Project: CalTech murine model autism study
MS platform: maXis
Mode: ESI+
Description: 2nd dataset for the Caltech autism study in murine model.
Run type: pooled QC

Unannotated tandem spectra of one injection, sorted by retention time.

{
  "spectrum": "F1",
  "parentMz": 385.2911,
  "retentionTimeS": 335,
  "mz": [147.9931,149.1314,161.9620,170.1020,184.0730,191.1127,193.9888,205.0634,214.9630,232.9823,237.8651,245.0598,278.8192,284.1638,290.0489,301.1866,302.8901,316.0573,323.0137,341.9125,344.3309,385.2944],
  "RelativeIntensity": [7,7,8,6,8,5,7,8,11,6,8,7,5,6,8,5,10,7,8,7,7,100]
}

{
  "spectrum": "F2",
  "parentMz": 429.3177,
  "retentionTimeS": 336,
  "mz": [88.0318,133.0848,159.0095,166.0774,171.1017,189.1247,194.0595,226.8919,267.1000,280.8024,290.8837,326.9078,350.8417,365.7794,371.1901,373.0031,375.1743,382.8201,383.8678,386.8063,386.8794,414.9925,422.0425,426.3572,427.0843,427.3615,429.3211],
  "RelativeIntensity": [18,11,9,12,8,7,6,7,15,6,12,11,9,11,9,14,7,8,9,8,6,11,6,6,9,9,100]
}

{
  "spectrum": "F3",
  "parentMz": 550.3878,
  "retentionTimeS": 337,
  "mz": [104.1031,136.0394,136.0589,149.9683,184.0750,186.9519,194.9996,220.9998,255.9952,289.9412,303.6796,315.9991,335.1909,371.1003,384.8148,413.4109,488.7921,522.1719,526.9905,528.0002,528.5024,531.3742,531.5192,532.3767,534.2410,538.5052,548.3093,550.3913],
  "RelativeIntensity": [11,5,7,6,27,5,7,5,5,4,5,5,7,6,6,4,5,5,5,9,5,5,5,8,5,7,5,100]
}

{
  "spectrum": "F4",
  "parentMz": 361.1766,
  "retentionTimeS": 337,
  "mz": [89.0585,111.1146,131.0032,140.8939,142.0222,163.0745,168.9510,173.1350,175.1192,204.0189,213.1455,214.8638,215.0056,216.0101,280.8758,294.9247,296.0219,296.8920,297.7984,302.1248,311.6948,323.2136,328.3697,329.2397,332.9933,338.6599,359.1747,361.1774],
  "RelativeIntensity": [5,5,3,6,7,13,5,4,5,4,4,3,5,5,4,7,5,4,5,4,5,5,7,3,6,6,8,100]
}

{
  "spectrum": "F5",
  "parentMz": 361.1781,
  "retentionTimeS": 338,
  "mz": [163.0750,163.0921,167.9494,180.8632,183.0091,207.8971,210.8980,211.0044,212.9717,240.9540,256.0512,276.9116,283.1542,287.1438,310.3626,316.9644,320.8788,331.9470,350.3880,353.0239,359.1980,359.2603,359.3066,361.1770],
  "RelativeIntensity": [7,10,7,4,5,4,5,7,3,6,5,6,6,5,8,6,4,5,8,8,4,5,5,100]
}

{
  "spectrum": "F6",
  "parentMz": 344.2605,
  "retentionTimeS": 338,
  "mz": [89.0591,98.9815,115.0383,116.0472,154.9732,163.0778,195.9336,202.8905,207.8773,216.9723,222.9982,240.2640,244.0017,246.0488,247.0498,259.8454,262.9238,264.0099,284.2665,289.0145,298.2589,304.9976,307.9292,321.0152,323.6505,325.2184,327.2359,344.2603],
  "RelativeIntensity": [10,11,22,14,11,13,10,10,13,15,11,9,10,12,10,14,12,9,14,8,12,13,8,10,12,9,11,100]
}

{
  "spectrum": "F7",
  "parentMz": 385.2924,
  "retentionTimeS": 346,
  "mz": [117.0706,137.1474,151.1115,175.8969,177.1093,225.1551,273.9991,281.0809,282.9835,284.9301,323.1759,338.9017,341.3112,342.0627,354.9010,357.8626,374.1633,383.2414,385.2931],
  "RelativeIntensity": [6,11,11,8,8,6,10,8,7,5,7,7,8,9,11,11,8,6,100]
}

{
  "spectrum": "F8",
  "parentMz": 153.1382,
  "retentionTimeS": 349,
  "mz": [126.9689,143.9462,148.9783,153.1365],
  "RelativeIntensity": [11,12,13,100]
}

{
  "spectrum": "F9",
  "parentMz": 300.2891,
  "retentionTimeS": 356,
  "mz": [83.0878,89.0586,97.0988,193.1614,220.8850,221.1850,223.1331,232.0961,239.2354,244.2591,251.1027,276.9088,281.2261,281.6935,282.2306,282.9822,283.2224,283.2892,284.1881,295.0049,295.9200,300.2856],
  "RelativeIntensity": [10,8,8,11,8,5,10,10,7,12,14,14,8,15,9,12,10,19,8,8,11,100]
}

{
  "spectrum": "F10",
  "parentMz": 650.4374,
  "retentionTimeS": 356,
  "mz": [80.0532,126.9996,184.0739,185.0755,236.9875,258.8469,265.2668,284.0470,287.0226,295.9503,313.0206,313.1128,322.2671,350.1826,416.9505,464.3669,467.3704,478.1736,493.5029,506.2992,512.9406,517.9767,554.3205,556.4058,612.7324,626.7371,645.7148,650.4439],
  "RelativeIntensity": [3,4,100,6,4,2,3,2,3,2,2,3,5,4,4,2,4,4,2,3,3,3,3,3,3,2,3,73]
}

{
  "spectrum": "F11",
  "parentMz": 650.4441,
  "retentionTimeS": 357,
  "mz": [123.0401,133.0889,177.1007,181.0233,184.0727,217.1628,219.9303,229.1604,257.1342,261.1577,272.1269,290.1017,322.2586,337.8721,351.2630,362.8337,384.2320,423.7030,429.3677,455.2337,462.8385,479.9766,489.5805,491.7883,554.1934,584.1376,648.4096,650.4394],
  "RelativeIntensity": [3,4,3,3,100,4,2,5,3,4,3,6,3,3,6,5,3,3,3,3,3,3,3,2,3,4,4,44]
}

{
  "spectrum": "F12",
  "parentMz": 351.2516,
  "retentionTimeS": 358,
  "mz": [132.9678,166.9767,169.0220,177.0593,202.9958,210.8713,229.0616,242.8400,243.9673,246.0284,277.9190,284.8280,288.8831,303.1085,305.1065,313.8546,328.6703,331.0208,344.6965,349.0493,349.7053,351.2505],
  "RelativeIntensity": [10,7,11,12,10,10,10,10,9,8,6,16,6,9,6,10,14,10,16,5,10,100]
}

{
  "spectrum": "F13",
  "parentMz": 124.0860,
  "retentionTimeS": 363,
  "mz": [101.9496,124.0855],
  "RelativeIntensity": [5,100]
}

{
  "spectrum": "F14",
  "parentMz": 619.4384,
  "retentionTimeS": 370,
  "mz": [110.0744,129.0539,187.9440,207.9478,245.9391,267.9419,272.0085,319.9286,331.9498,346.7812,381.8141,387.9265,414.1049,424.0685,427.2071,448.1048,449.8633,459.8007,477.9855,484.0965,489.9918,493.7226,531.7473,557.5607,595.8502,616.3519,616.5109,619.4419],
  "RelativeIntensity": [3,4,4,3,3,3,3,4,3,3,3,3,3,2,3,3,3,3,3,3,4,3,3,3,3,3,3,100]
}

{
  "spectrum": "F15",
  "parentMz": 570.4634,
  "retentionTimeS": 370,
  "mz": [82.9466,89.0583,115.0696,124.1109,133.0844,162.8990,175.0268,208.8849,221.1396,223.1535,235.1151,255.9857,365.2897,371.1658,371.2223,372.2381,385.2413,404.9925,421.2945,421.4933,452.5367,518.0818,526.7176,537.3723,549.6528,556.7908,568.3428,570.4592],
  "RelativeIntensity": [7,45,11,7,55,7,13,8,7,9,7,8,7,10,38,18,8,7,8,14,11,7,10,8,7,8,9,100]
}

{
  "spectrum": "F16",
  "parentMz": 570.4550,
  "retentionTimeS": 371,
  "mz": [89.0603,95.0101,133.0845,211.0790,244.8763,254.0976,283.1772,289.9619,301.1535,320.8156,327.1705,341.7796,353.2589,371.2271,372.2310,380.0776,396.9574,433.0037,441.1700,463.9918,492.1992,510.6808,521.7773,527.2545,537.5007,545.1800,568.1479,570.4585],
  "RelativeIntensity": [17,7,34,7,11,6,9,7,8,8,7,6,6,65,17,9,9,7,7,6,6,8,11,7,11,10,6,100]
}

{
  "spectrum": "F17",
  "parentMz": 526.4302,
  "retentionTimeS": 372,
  "mz": [89.0066,89.0590,109.0617,133.0869,135.0894,145.0416,177.1133,179.0095,179.1770,184.0715,210.7844,239.1485,239.9857,254.8904,273.0822,284.1846,327.2030,328.2103,364.0797,395.8655,398.2594,406.1642,423.0880,449.7748,484.8429,523.3792,524.3654,526.4354],
  "RelativeIntensity": [12,51,11,40,9,9,13,12,9,24,13,9,10,10,10,9,81,10,12,11,9,11,9,10,12,12,12,100]
}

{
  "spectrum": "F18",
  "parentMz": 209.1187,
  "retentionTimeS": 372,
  "mz": [79.0538,93.0672,109.0989,125.0832,125.9846,131.0035,131.0827,149.0134,149.0718,150.0673,160.0410,176.1247,181.0164,181.0797,185.0280,190.0957,192.1347,200.1148,203.1775,209.1189],
  "RelativeIntensity": [7,7,6,4,5,6,5,11,10,4,4,15,7,7,6,7,5,8,6,100]
}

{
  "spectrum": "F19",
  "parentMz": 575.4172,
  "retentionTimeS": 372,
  "mz": [106.0755,119.0846,133.0844,164.8826,193.0949,228.8464,237.0431,254.9671,255.8479,292.9375,319.1005,325.1274,325.9413,351.2548,355.1213,393.2107,451.1721,459.0943,477.0591,494.7831,498.3796,501.9784,512.7542,527.3512,532.0982,557.2939,573.8327,575.4095],
  "RelativeIntensity": [4,10,6,4,4,4,4,5,3,4,4,4,5,4,4,4,4,4,4,4,4,3,3,4,4,5,8,100]
}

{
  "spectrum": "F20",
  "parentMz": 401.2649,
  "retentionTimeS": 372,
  "mz": [115.0397,117.0677,135.0764,138.1339,145.0200,153.0600,164.8915,164.9848,173.0596,211.1069,253.9037,288.2450,293.2217,310.8445,335.8325,336.0466,341.3101,343.1663,371.9322,373.8518,380.8547,398.7578,399.2627,399.3036,401.2697],
  "RelativeIntensity": [7,7,7,11,5,8,8,6,10,9,6,6,6,7,8,8,5,8,6,5,6,7,6,32,100]
}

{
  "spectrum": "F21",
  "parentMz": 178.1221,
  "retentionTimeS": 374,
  "mz": [86.2281,119.0487,178.1205],
  "RelativeIntensity": [15,29,100]
}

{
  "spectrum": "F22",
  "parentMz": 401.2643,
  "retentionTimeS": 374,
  "mz": [81.8712,85.0295,117.0644,149.1301,171.1343,197.1295,205.9342,217.0334,225.1060,234.8396,248.0090,296.2879,306.0260,307.1647,330.9553,336.1021,344.1971,354.1604,375.8934,376.8754,383.0978,389.2711,398.2552,398.7510,399.3073,401.2647],
  "RelativeIntensity": [5,5,4,8,4,3,3,3,3,3,4,3,6,6,3,4,3,3,3,3,4,6,4,5,100,90]
}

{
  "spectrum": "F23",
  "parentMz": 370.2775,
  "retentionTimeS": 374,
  "mz": [76.0211,83.0833,85.0973,99.0196,139.0764,180.9952,194.9388,227.1242,234.9784,238.8664,266.2911,267.0907,267.2829,277.7864,309.2283,314.8870,324.2742,326.2542,341.2465,341.8424,343.1822,345.8079,364.8727,370.2755],
  "RelativeIntensity": [7,10,11,12,7,9,9,13,5,7,20,5,5,9,8,7,10,7,6,4,9,12,11,100]
}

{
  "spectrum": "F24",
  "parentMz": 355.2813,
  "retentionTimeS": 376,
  "mz": [75.0268,103.0492,108.0882,109.0929,121.0617,136.0592,173.0757,179.0106,223.0924,230.1314,263.2394,296.8985,297.1795,315.8712,325.8227,326.8257,326.8959,327.8103,331.3039,332.0561,333.2953,336.0638,346.8338,349.6818,353.1097,353.2566,353.3574,355.2828],
  "RelativeIntensity": [6,7,8,5,4,5,4,4,5,8,9,4,6,6,3,5,4,5,7,5,3,6,6,4,3,4,4,100]
}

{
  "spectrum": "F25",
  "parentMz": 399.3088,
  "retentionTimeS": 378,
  "mz": [109.1041,145.9882,150.8598,175.1484,191.1341,215.9915,221.1246,223.9005,234.8647,262.8844,266.8864,273.9753,291.9045,294.2745,323.1367,338.9743,340.3674,356.8624,359.1576,360.8006,365.9877,373.1698,373.8415,374.1173,397.2015,397.2802,397.3114,399.3050],
  "RelativeIntensity": [9,8,8,6,11,6,6,6,6,6,8,6,9,9,7,7,15,7,6,9,8,8,6,7,9,8,20,100]
}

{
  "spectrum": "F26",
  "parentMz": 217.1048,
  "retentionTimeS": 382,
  "mz": [74.9306,151.9414,158.0117,159.0071,159.9767,172.0370,174.8952,191.1361,193.1210,195.0487,199.1268,217.1036],
  "RelativeIntensity": [7,12,6,8,4,6,7,12,13,9,6,100]
}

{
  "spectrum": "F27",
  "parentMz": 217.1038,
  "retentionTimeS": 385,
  "mz": [95.0854,153.9349,170.9867,174.9912,177.0076,192.9095,193.1243,194.9850,210.9805,212.0047,217.1042],
  "RelativeIntensity": [12,9,9,10,12,8,16,6,8,6,100]
}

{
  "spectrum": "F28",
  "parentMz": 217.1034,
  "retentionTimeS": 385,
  "mz": [149.0561,151.9413,151.9808,174.8955,174.9577,192.9092,193.0032,194.9993,217.1053],
  "RelativeIntensity": [14,26,14,13,7,9,5,6,100]
}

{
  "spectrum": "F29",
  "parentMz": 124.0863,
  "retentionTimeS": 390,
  "mz": [123.0538,124.0404,124.0851,124.3939],
  "RelativeIntensity": [92,19,100,7]
}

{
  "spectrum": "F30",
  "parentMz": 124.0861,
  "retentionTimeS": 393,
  "mz": [113.0259,124.0895],
  "RelativeIntensity": [9,100]
}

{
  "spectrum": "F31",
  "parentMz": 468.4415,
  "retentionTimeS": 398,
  "mz": [123.1166,172.9854,185.0764,212.0895,220.9199,227.0550,235.2342,311.2931,312.8962,313.9775,320.6620,328.2859,340.2911,348.9128,367.1416,368.3569,369.3524,386.4402,399.7086,407.3752,409.3355,417.3978,423.8610,426.1731,427.2905,448.2727,466.8101,468.4444],
  "RelativeIntensity": [8,5,7,6,5,6,6,36,8,7,10,10,14,5,10,32,31,6,7,5,6,5,9,6,6,6,6,100]
}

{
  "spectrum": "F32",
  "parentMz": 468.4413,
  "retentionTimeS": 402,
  "mz": [86.1027,124.1167,128.1095,139.8881,143.1086,172.1172,194.0344,228.0342,229.8409,260.8303,263.9881,288.7897,298.1766,311.3029,320.7021,324.8123,326.1541,328.3258,329.3240,330.8384,336.7914,340.2972,365.1820,368.3556,408.0840,412.1301,446.8797,468.4439],
  "RelativeIntensity": [6,7,9,7,8,7,10,7,6,10,6,7,6,13,5,7,18,9,12,7,6,13,5,18,8,7,6,100]
}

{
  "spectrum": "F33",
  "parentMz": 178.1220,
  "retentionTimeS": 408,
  "mz": [74.9501,91.0600,119.0461,121.0443,131.0889,135.9295,138.0950,178.1251],
  "RelativeIntensity": [5,9,16,19,19,7,5,100]
}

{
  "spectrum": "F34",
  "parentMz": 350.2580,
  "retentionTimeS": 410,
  "mz": [75.0411,81.0709,83.0922,85.1004,114.0242,116.9698,131.0025,148.8960,153.0388,160.0277,183.0050,193.0473,231.1416,239.2380,257.1760,274.1657,281.0853,293.8570,308.7531,313.2698,329.1772,331.2119,331.2766,332.2206,335.4029,344.8601,344.9149,350.2570],
  "RelativeIntensity": [11,7,11,9,10,8,17,7,8,9,9,10,9,17,9,8,8,8,9,19,8,13,17,13,10,8,13,100]
}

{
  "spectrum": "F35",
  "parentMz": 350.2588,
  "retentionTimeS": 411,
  "mz": [80.0550,93.0701,96.0884,97.0625,129.0731,130.9970,136.0596,137.0609,152.0598,173.0825,173.1385,190.0912,202.9584,215.1811,225.0823,231.1541,241.2880,257.1008,281.0409,295.1845,313.0777,314.2009,315.2088,316.0690,329.1680,331.2135,331.2749,348.2448],
  "RelativeIntensity": [76,71,52,64,57,69,60,90,71,69,67,52,74,76,57,95,57,76,62,90,64,62,60,79,64,100,86,50]
}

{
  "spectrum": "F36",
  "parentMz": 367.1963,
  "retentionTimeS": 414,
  "mz": [137.0271,145.0993,157.0185,159.1178,163.0379,169.0141,173.0441,219.1431,221.0519,247.1818,273.1729,278.1120,305.0656,309.1985,311.2288,317.8202,329.2446,344.2497,365.1392,365.1747,365.2260,365.2978,367.1949],
  "RelativeIntensity": [4,4,4,3,3,2,3,4,2,3,2,3,3,2,4,4,5,5,7,5,4,3,100]
}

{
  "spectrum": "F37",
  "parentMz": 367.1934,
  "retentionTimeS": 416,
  "mz": [121.1052,156.8940,173.0918,181.0544,193.0591,203.8757,215.1813,226.0502,231.1370,235.1731,245.0860,247.9221,259.0948,272.1163,273.0986,279.1839,287.1246,304.2231,309.1311,325.2206,325.2661,331.2344,348.0501,350.1838,365.1385,365.2014,365.2359,367.1902],
  "RelativeIntensity": [7,5,6,4,8,5,5,6,6,4,4,5,4,4,4,4,5,4,4,6,4,7,6,4,16,5,4,100]
}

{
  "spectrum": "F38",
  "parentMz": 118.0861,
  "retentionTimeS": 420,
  "mz": [76.9322,118.0863],
  "RelativeIntensity": [6,100]
}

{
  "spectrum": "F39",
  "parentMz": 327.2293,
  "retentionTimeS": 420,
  "mz": [119.0861,121.0295,146.0599,155.9707,174.8978,176.9947,186.2185,221.9086,237.0695,285.2253,302.8372,303.2855,303.9578,311.1312,325.1842,325.2674,327.2255],
  "RelativeIntensity": [4,5,4,3,4,5,6,5,4,3,3,5,4,4,6,19,100]
}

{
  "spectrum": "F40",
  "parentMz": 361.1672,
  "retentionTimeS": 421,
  "mz": [127.0266,130.9800,130.9994,140.9884,164.0119,171.0310,174.9888,176.9921,179.0010,181.9977,182.9935,185.0117,199.0290,201.0004,203.0254,207.0687,213.0237,223.0286,225.0269,229.0355,229.1663,237.0419,251.0495,255.0698,263.0626,297.0860,359.1644,361.1678],
  "RelativeIntensity": [13,13,19,25,16,14,26,22,19,13,20,30,23,15,30,14,30,26,29,22,13,15,21,13,15,13,88,100]
}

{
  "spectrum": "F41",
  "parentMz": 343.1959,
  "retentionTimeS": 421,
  "mz": [119.0824,133.0317,140.0119,153.0881,158.0251,163.0766,175.1463,177.1624,193.0549,193.0893,203.0077,205.0553,207.1346,214.0518,235.1737,239.1372,240.2287,245.0771,263.0901,275.0997,283.2552,283.2910,287.2470,289.1862,298.8149,305.2405,330.8032,343.2003],
  "RelativeIntensity": [7,9,9,6,9,9,9,12,11,8,9,7,7,8,7,9,11,12,9,14,6,9,7,15,10,7,6,100]
}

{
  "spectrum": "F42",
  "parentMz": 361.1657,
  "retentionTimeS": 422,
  "mz": [140.9899,164.9962,166.9898,167.0145,171.0338,181.0145,186.9842,189.0023,193.0509,193.9795,198.9852,199.0224,201.0362,203.0231,205.0115,211.0331,213.0160,215.0022,223.0267,225.0025,229.0355,231.0335,236.0311,243.0256,243.0554,249.0479,359.1594,361.1640],
  "RelativeIntensity": [43,24,23,31,24,21,32,39,29,18,22,27,26,30,28,29,24,19,29,18,25,21,21,19,37,20,61,100]
}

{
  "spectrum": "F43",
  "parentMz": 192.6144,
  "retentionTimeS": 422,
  "mz": [83.0840,97.9660,130.1280,134.0665,135.0441,137.0575,143.0589,145.0694,148.0003,150.0629,155.0751,157.0703,164.0922,167.9749,172.1006,178.0938,180.0694,181.1082,183.0430,185.0458,186.1282,190.1112],
  "RelativeIntensity": [8,9,6,10,13,9,14,12,11,11,9,25,5,9,10,13,4,100,9,8,8,52]
}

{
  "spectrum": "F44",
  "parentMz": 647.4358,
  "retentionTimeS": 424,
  "mz": [152.1262,169.0156,194.0904,222.0601,263.1090,265.0580,267.1176,327.2234,341.0830,343.1940,344.1972,345.1967,346.7994,349.2184,361.2043,362.2018,384.2222,491.7855,622.9999,645.3770,645.4224],
  "RelativeIntensity": [2,2,2,2,2,2,2,4,3,100,22,3,2,4,36,5,3,3,2,2,3]
}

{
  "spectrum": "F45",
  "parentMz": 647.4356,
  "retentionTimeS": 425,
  "mz": [84.0424,137.0262,155.8599,183.0631,199.0615,203.9712,229.0527,247.9639,252.2702,265.1071,287.9003,336.6850,343.1937,344.1828,347.1809,361.2071,379.2806,399.2107,417.0786,419.6713,444.9407,521.6954,580.0222,604.7670,605.1145,644.3115,645.4346,647.4286],
  "RelativeIntensity": [12,9,10,13,12,13,11,20,19,9,15,12,100,11,10,53,10,11,11,12,12,11,12,14,15,15,13,17]
}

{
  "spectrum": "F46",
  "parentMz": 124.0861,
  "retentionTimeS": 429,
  "mz": [115.9631,116.9719,124.0848],
  "RelativeIntensity": [8,5,100]
}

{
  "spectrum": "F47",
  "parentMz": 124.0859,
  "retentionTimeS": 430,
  "mz": [101.9507,124.0893],
  "RelativeIntensity": [10,100]
}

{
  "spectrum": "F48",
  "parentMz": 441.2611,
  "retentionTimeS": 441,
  "mz": [93.0745,97.0875,99.1181,156.8977,161.9868,181.0382,191.1729,195.1679,198.1375,203.8755,227.1837,231.1371,260.9142,273.8199,277.1239,313.0089,330.8513,333.1278,340.3261,343.1021,348.1295,375.7790,384.3294,392.9121,401.3505,415.8803,418.2720,441.2586],
  "RelativeIntensity": [11,10,12,15,8,15,13,7,10,13,8,11,12,10,8,14,8,11,14,8,6,9,6,6,12,8,8,100]
}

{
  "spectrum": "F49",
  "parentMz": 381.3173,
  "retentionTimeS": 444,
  "mz": [118.9708,131.0835,133.1048,140.9572,143.0681,151.1034,195.1193,197.1201,202.8965,203.1830,207.1776,220.1880,227.1316,227.9944,232.9316,239.1811,241.1575,244.8551,257.1876,290.9213,295.2463,304.0712,321.2580,323.2759,333.8587,334.9818,363.3102,381.3143],
  "RelativeIntensity": [21,21,12,13,13,17,23,11,12,12,11,16,11,18,11,18,22,14,17,12,11,11,29,11,11,10,19,100]
}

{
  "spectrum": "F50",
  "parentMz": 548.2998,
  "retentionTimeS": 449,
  "mz": [114.9635,115.9661,117.9138,119.0864,129.0527,133.0718,135.0788,184.0698,184.8851,237.2174,250.8884,261.1227,263.1296,301.0989,367.1825,378.7218,397.1958,399.2118,402.0012,419.1824,499.8753,507.0810,527.9356,528.4959,531.2689,532.2766,533.1252,537.9986],
  "RelativeIntensity": [9,10,9,100,13,16,20,9,8,9,8,12,21,8,9,9,31,9,10,8,8,14,9,14,70,25,9,10]
}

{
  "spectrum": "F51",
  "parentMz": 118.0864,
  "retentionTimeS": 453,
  "mz": [97.0920,118.0855],
  "RelativeIntensity": [3,100]
}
